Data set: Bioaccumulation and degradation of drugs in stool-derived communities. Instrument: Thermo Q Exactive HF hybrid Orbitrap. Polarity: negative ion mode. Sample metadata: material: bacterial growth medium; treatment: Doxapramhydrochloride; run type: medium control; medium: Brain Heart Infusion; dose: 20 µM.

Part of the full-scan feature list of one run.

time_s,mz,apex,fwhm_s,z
40,334.126,1.5e5,6,-
40,129.975,1.4e5,6,-
40,131.034,1.2e6,3,-
40,145.050,8.7e5,3,-
40,306.131,3.8e5,7,-
40,186.897,2.7e5,6,-
40,103.919,2.5e5,3,-
40,257.819,2.0e5,8,-
40,404.105,1.9e5,7,-
40,255.822,1.7e5,8,-
40,111.957,1.4e5,7,-
40,193.910,1.3e5,4,-
40,364.173,1.3e5,4,-
41,195.906,1.5e6,5,-
41,239.904,9.3e5,5,-
41,248.922,9.2e5,6,-
41,290.869,6.5e5,4,-
41,195.935,5.4e5,5,-
41,264.088,5.1e5,5,-
41,366.152,3.9e5,6,-
41,162.939,2.5e5,6,-
41,141.055,2.4e5,3,-
41,195.953,2.3e5,5,-
41,240.902,2.2e5,5,-
41,292.896,2.2e5,5,-
41,163.928,2.1e5,5,-
41,167.931,1.8e5,6,-
41,63.992,1.6e5,7,-
41,231.943,1.5e5,4,-
41,171.029,1.4e5,3,-
41,60.474,1.4e5,5,-
41,124.040,1.3e6,6,-
41,102.985,5.1e5,4,-
41,212.884,4.9e5,6,-
41,245.895,2.8e5,5,-
41,170.884,2.7e5,5,-
41,121.076,2.6e5,4,-
41,368.146,1.6e5,5,-
41,114.055,9.5e5,9,-
41,149.027,9.5e5,7,-
41,168.886,8.1e5,6,-
41,207.918,5.4e5,5,-
41,320.110,4.3e5,6,-
41,388.136,2.7e5,5,-
41,213.916,2.4e5,4,-
41,191.855,2.2e5,6,-
41,149.912,1.7e5,3,-
41,308.966,1.6e5,5,-
41,431.215,1.5e5,5,-
41,140.017,1.5e5,4,-
42,230.103,1.5e6,5,1
42,239.067,1.0e6,2,1
42,337.993,4.1e5,5,-
42,232.028,3.8e5,6,-
42,122.893,3.0e5,5,-
42,184.007,2.5e5,5,-
42,243.060,1.7e5,5,-
42,60.475,1.4e5,4,-
42,153.019,3.1e5,4,-
42,278.068,2.6e5,6,-
42,103.919,2.1e5,3,-
42,351.918,1.8e5,5,-
42,306.095,1.4e5,5,-
42,590.248,1.3e5,5,-
43,375.189,7.2e5,7,-
43,349.116,3.5e5,4,-
43,221.078,3.5e5,4,-
43,255.062,2.3e5,4,-
43,227.140,2.2e5,10,-
43,343.126,1.5e5,4,-
43,253.047,1.4e5,5,-
43,272.076,1.3e5,6,-
43,101.024,1.2e6,2,-
43,265.104,8.6e5,5,-
43,190.050,6.7e5,8,-
43,168.041,4.3e5,3,-
43,269.078,3.3e5,5,-
43,104.043,3.1e5,5,-
43,171.946,2.7e5,3,-
43,102.055,2.0e5,3,-
43,126.055,2.0e5,5,-
43,362.157,2.0e5,4,-
43,256.065,1.8e5,4,-
43,352.119,1.6e5,6,-
43,385.993,1.3e5,5,-
43,187.041,1.4e6,2,-
43,128.017,7.3e5,4,-
43,157.011,4.6e5,3,-
43,186.045,4.0e5,2,-
43,411.131,3.3e5,7,-
43,405.199,3.0e5,4,-
43,144.959,2.5e5,3,-
43,290.009,1.8e5,5,-
43,197.808,1.6e5,5,-
43,100.076,1.6e5,2,-
43,305.216,1.4e5,6,-
43,349.902,1.4e5,3,-
43,103.020,1.4e5,3,-
43,232.975,1.4e5,2,-
43,174.002,1.4e5,2,-
44,188.949,1.1e6,3,-
44,175.061,6.4e5,8,-
44,292.115,4.2e5,3,-
44,320.074,3.6e5,4,-
44,112.040,3.0e5,3,-
44,179.001,2.0e5,10,-
44,299.089,1.8e5,5,-
44,103.059,1.4e5,3,-
44,195.086,1.3e5,5,-
44,218.013,9.2e5,3,-
44,216.056,5.7e5,3,-
44,527.252,4.4e5,6,1
44,209.066,4.2e5,3,-
44,268.060,3.7e5,3,-
44,332.125,2.4e5,6,-
44,362.993,2.3e5,2,-
44,280.130,2.1e5,5,-
44,199.108,1.5e5,6,-
44,239.015,1.4e5,13,-
44,289.121,1.4e5,7,-
45,175.097,4.7e5,3,-
45,246.078,3.3e5,7,-
45,249.098,2.3e5,3,-
45,231.068,1.5e5,4,-
45,119.034,1.5e6,4,-
45,71.013,6.0e5,4,-
45,125.035,5.4e5,4,-
45,184.097,3.8e5,4,-
45,286.120,3.2e5,5,-
45,342.172,2.9e5,3,-
45,190.017,2.5e5,6,-
45,343.924,1.5e5,5,-
45,157.008,1.4e5,3,-
45,83.013,1.4e5,3,-
45,319.002,1.3e5,27,-
45,152.996,1.3e5,11,-
45,213.022,1.3e5,7,-
46,180.066,1.3e6,17,1
46,94.994,1.2e6,5,-
46,250.072,7.3e5,5,1
46,246.067,7.0e5,3,-
46,245.093,5.1e5,4,1
46,290.034,4.4e5,5,-
46,155.011,4.2e5,3,-
46,243.099,4.1e5,8,-
46,183.072,4.0e5,2,-
46,208.061,3.8e5,7,-
46,152.035,3.7e5,6,-
46,159.007,2.7e5,6,-
46,269.151,2.3e5,8,-
46,386.198,2.1e5,5,-
46,91.054,2.1e5,4,-
46,385.188,2.1e5,4,-
46,170.045,2.0e5,6,-
46,289.141,1.9e5,6,-
46,145.031,1.7e5,4,-
46,233.028,1.7e5,3,-
46,291.200,1.7e5,9,-
46,209.093,1.4e5,7,-
46,269.006,1.4e5,9,-
46,259.130,1.4e5,4,-
46,253.119,1.3e5,11,-
46,221.012,1.3e5,10,-
46,233.084,1.3e5,3,-
46,250.108,8.4e5,4,-
46,303.125,4.7e5,3,-
46,277.184,2.4e5,6,-
46,205.029,1.5e5,6,-
46,317.078,1.4e5,3,-
46,289.074,1.3e5,2,-
46,223.009,1.3e5,2,-
46,87.044,8.5e5,2,-
46,216.930,3.8e5,3,-
46,411.103,3.4e5,4,-
46,303.084,2.9e5,6,-
46,183.097,2.1e5,6,-
46,230.960,2.0e5,2,-
47,127.000,2.7e5,10,-
47,237.041,2.4e5,5,-
47,253.002,1.5e6,3,1
47,153.041,6.2e5,4,-
47,138.055,3.8e5,11,-
47,496.283,3.3e5,3,-
47,325.141,3.3e5,7,-
47,173.056,2.8e5,3,-
47,317.125,2.6e5,5,-
47,358.168,2.5e5,2,-
47,154.050,2.1e5,6,-
47,345.135,2.1e5,5,-
47,213.124,2.0e5,6,-
47,94.029,1.7e5,7,-
47,245.049,1.6e5,4,-
47,345.921,1.4e5,5,-
47,137.035,1.4e5,5,-
48,112.022,1.4e6,1,-
48,103.039,1.3e6,4,-
48,376.157,8.7e5,4,1
48,467.097,3.0e5,3,-
48,297.075,3.0e5,5,-
48,195.077,2.9e5,4,-
48,441.168,2.3e5,4,-
48,229.083,2.1e5,8,-
48,240.088,2.0e5,5,-
48,285.182,1.8e5,3,-
48,316.119,1.5e5,4,-
48,293.055,1.4e5,5,-
48,205.009,1.4e5,6,-
48,309.101,1.3e6,3,1
48,219.059,7.9e5,3,1
48,389.154,7.6e5,3,1
48,251.070,7.4e5,5,-
48,232.119,6.1e5,3,-
48,201.088,6.0e5,5,-
48,255.135,5.5e5,5,-
48,362.141,4.7e5,2,1
48,189.040,4.0e5,4,-
48,283.007,3.5e5,4,-
48,184.080,3.4e5,3,-
48,156.030,3.3e5,3,-
48,366.166,3.3e5,3,-
48,197.056,3.2e5,3,-
48,420.182,2.7e5,5,-
48,196.097,2.2e5,5,-
48,491.252,2.1e5,5,-
48,372.183,2.0e5,4,-
48,182.388,1.8e5,5,-
48,371.125,1.7e5,6,-
48,152.071,1.7e5,6,-
48,284.133,1.4e5,5,-
48,196.061,1.6e6,4,1
48,84.950,1.1e6,8,-
48,374.144,8.6e5,4,1
48,295.109,7.5e5,3,-
48,329.013,7.2e5,5,1
48,113.023,6.4e5,6,-
48,357.167,4.7e5,5,-
48,248.060,3.9e5,5,-
48,233.012,3.7e5,4,-
48,227.089,3.6e5,3,-
48,509.209,2.8e5,4,-
48,427.225,2.3e5,2,-
48,157.014,2.1e5,5,-
48,413.209,2.1e5,4,-
48,394.198,2.1e5,5,-
48,183.780,2.1e5,5,-
48,157.050,2.0e5,3,-
48,169.017,1.9e5,5,-
48,371.016,1.9e5,3,-
48,439.256,1.5e5,5,-
48,124.076,1.5e5,2,-
48,335.127,1.5e5,7,-
48,193.054,1.5e5,7,-
48,337.141,1.4e5,4,-
48,134.060,1.4e5,5,-
48,446.291,1.4e5,4,-
48,299.161,1.4e5,13,-
48,175.002,1.4e5,7,-
48,272.114,1.3e5,7,-
48,252.037,1.3e5,5,-
48,282.019,1.3e5,3,-
49,480.172,1.0e6,3,1
49,301.141,9.3e5,5,1
49,331.156,7.7e5,2,-
49,389.052,5.0e5,8,-
49,328.157,4.4e5,3,-
49,324.010,3.7e5,5,-
49,410.209,3.7e5,2,-
49,232.028,2.9e5,2,-
49,354.082,2.1e5,2,-
49,179.038,1.9e5,4,-
49,187.061,1.6e5,6,-
49,218.997,1.6e5,4,-
49,179.034,1.5e5,7,-
49,189.022,1.3e5,8,-
49,356.219,1.3e5,3,-
49,216.088,1.4e6,8,1
49,342.204,1.0e6,6,1
49,243.135,8.5e5,4,-
49,287.125,6.1e5,10,-
49,194.045,5.6e5,5,-
49,425.209,4.7e5,5,-
49,256.950,3.2e5,4,-
49,424.225,2.9e5,3,-
49,303.099,2.7e5,6,-
49,266.115,2.6e5,4,-
49,538.294,2.3e5,3,-
49,260.078,2.1e5,6,-
49,370.016,2.1e5,6,-
49,228.088,2.0e5,3,-
49,308.955,1.8e5,4,-
49,304.048,1.7e5,6,-
49,72.774,1.6e5,3,-
49,315.922,1.5e5,5,-
49,242.067,1.5e5,4,-
49,241.041,1.4e5,4,-
49,281.115,1.4e5,8,-
49,303.028,1.3e5,5,-
50,229.119,1.5e6,6,1
50,151.006,9.3e5,5,-
50,283.130,7.7e5,11,-
50,142.050,3.8e5,12,-
50,257.078,3.5e5,4,-
50,199.072,2.6e5,5,-
50,171.029,2.5e5,3,-
50,247.109,2.0e5,5,-
50,188.998,1.7e5,17,-
50,297.109,1.7e5,6,-
50,72.775,1.4e5,4,-
50,263.035,1.4e5,3,-
50,254.067,6.9e5,3,-
50,425.173,6.0e5,3,-
50,112.016,5.1e5,4,-
50,200.056,4.5e5,3,-
50,246.991,3.0e5,3,-
50,148.043,2.6e5,9,-
50,226.018,2.5e5,8,-
50,290.107,2.2e5,5,-
50,273.146,1.8e5,7,-
50,444.156,1.8e5,2,-
50,417.200,1.7e5,6,-
50,172.991,1.6e5,4,-
50,281.025,1.4e5,13,-
50,343.151,1.4e5,3,-
51,325.120,1.1e6,7,-
51,231.077,9.8e5,5,1
51,332.059,6.2e5,5,-
51,182.028,3.6e5,8,-
51,334.056,2.3e5,5,-
51,173.926,2.0e5,6,-
51,467.081,1.7e5,3,-
51,447.192,1.5e5,3,-
51,361.096,1.4e5,6,-
51,487.144,1.4e5,3,-
51,194.996,6.9e5,6,-
51,288.109,3.6e5,5,-
51,215.067,3.3e5,3,-
51,279.057,2.8e5,6,-
51,102.019,2.7e5,6,-
51,149.024,2.3e5,4,-
51,237.088,2.1e5,3,-
51,89.004,1.9e5,5,-
51,214.072,1.8e5,7,-
51,155.001,1.4e5,5,-
51,432.145,1.4e5,2,-
51,117.018,1.3e6,5,-
51,129.019,5.1e5,3,-
51,253.083,5.0e5,4,-
51,257.067,4.4e5,8,-
51,75.008,2.5e5,10,-
51,143.045,2.3e5,5,-
51,135.010,2.0e5,6,-
51,286.177,1.5e5,5,-
52,114.019,8.1e5,4,-
52,243.081,3.2e5,2,-
52,217.065,2.4e5,6,-
52,326.123,2.3e5,7,-
52,438.165,1.6e5,5,-
52,134.046,8.3e5,6,-
52,272.125,8.0e5,4,-
52,538.209,7.4e5,3,1
52,143.034,6.4e5,5,-
52,182.045,5.4e5,8,-
52,296.082,4.2e5,5,-
52,301.083,2.8e5,4,-
52,239.997,2.1e5,6,-
52,79.956,1.8e5,6,-
52,359.078,1.5e5,2,-
52,105.016,1.4e5,3,-
52,156.996,1.4e5,7,-
52,160.935,1.3e5,3,-
52,153.066,1.3e5,3,-
53,260.104,1.3e6,5,-
53,318.110,8.5e5,5,-
53,277.060,8.1e5,6,1
53,173.062,4.2e5,5,-
53,262.097,3.3e5,6,-
53,601.159,2.4e5,4,-
53,168.066,2.3e5,7,-
53,99.044,2.2e5,3,-
53,227.117,1.3e5,5,-
53,169.061,1.0e6,5,-
53,341.044,8.8e5,3,1
53,355.076,3.8e5,4,-
53,276.113,3.5e5,7,-
53,567.246,1.7e5,2,-
53,169.014,1.5e5,3,-
53,173.002,1.5e5,8,-
53,288.073,1.3e5,2,-
54,468.247,1.3e6,3,1
54,272.104,1.2e6,5,1
54,483.212,7.2e5,4,-
54,514.231,4.8e5,5,1
54,277.096,4.5e5,5,-
54,304.079,3.2e5,5,-
54,355.207,2.1e5,9,-
54,779.294,1.8e5,3,-
54,325.044,1.8e5,5,-
54,242.093,1.7e5,5,-
54,181.061,1.6e5,9,-
54,279.093,1.4e5,4,-
